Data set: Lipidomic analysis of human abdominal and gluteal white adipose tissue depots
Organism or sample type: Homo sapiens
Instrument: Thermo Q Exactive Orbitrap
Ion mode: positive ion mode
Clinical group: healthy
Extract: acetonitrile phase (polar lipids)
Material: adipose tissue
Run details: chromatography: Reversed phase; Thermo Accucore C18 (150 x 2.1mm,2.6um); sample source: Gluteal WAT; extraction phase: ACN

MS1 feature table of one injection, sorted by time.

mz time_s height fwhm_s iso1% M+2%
420.2979 387 5.5e4 45 - -
601.5247 387 5.2e4 24 - -
589.8388 387 4.9e4 29 - -
716.4025 389 5.4e5 16 61 -
565.4058 389 5.2e5 11 - -
744.4450 389 3.7e5 35 46 -
711.4472 389 3.7e5 16 - -
409.3113 389 3.4e5 8 - -
694.4198 389 2.0e5 13 - -
739.4785 389 1.4e5 13 - -
510.4896 389 1.3e5 13 - -
772.4768 389 1.1e5 27 - -
693.4127 389 8.8e4 11 - -
484.4737 389 8.4e4 21 - -
411.1730 389 6.7e4 37 - -
285.2431 389 5.6e4 182 - -
260.1579 389 5.5e4 94 - -
661.4673 389 5.5e4 21 - -
316.2127 389 5.2e4 107 - -
446.3492 389 4.6e4 19 - -
302.2333 389 4.6e4 27 - -
695.4278 392 5.0e5 11 - -
583.3034 392 2.7e5 11 - -
319.2272 392 2.2e5 11 - -
732.3767 392 1.4e5 11 75 -
324.3268 392 1.2e5 69 - -
386.4002 392 1.1e5 56 - -
656.5113 392 7.1e4 11 - -
293.1744 392 6.1e4 160 - -
414.3590 395 5.7e5 8 - -
520.3562 395 5.2e5 8 - -
596.5110 395 3.6e5 43 37 -
774.5671 395 1.5e5 32 - -
773.5480 395 1.3e5 267 - -
351.2439 395 6.2e4 35 - -
376.2705 395 5.9e4 83 - -
514.8775 395 5.6e4 32 - -
327.3460 395 5.6e4 40 - -
370.2960 395 5.3e4 24 - -
554.4433 397 2.8e5 8 - -
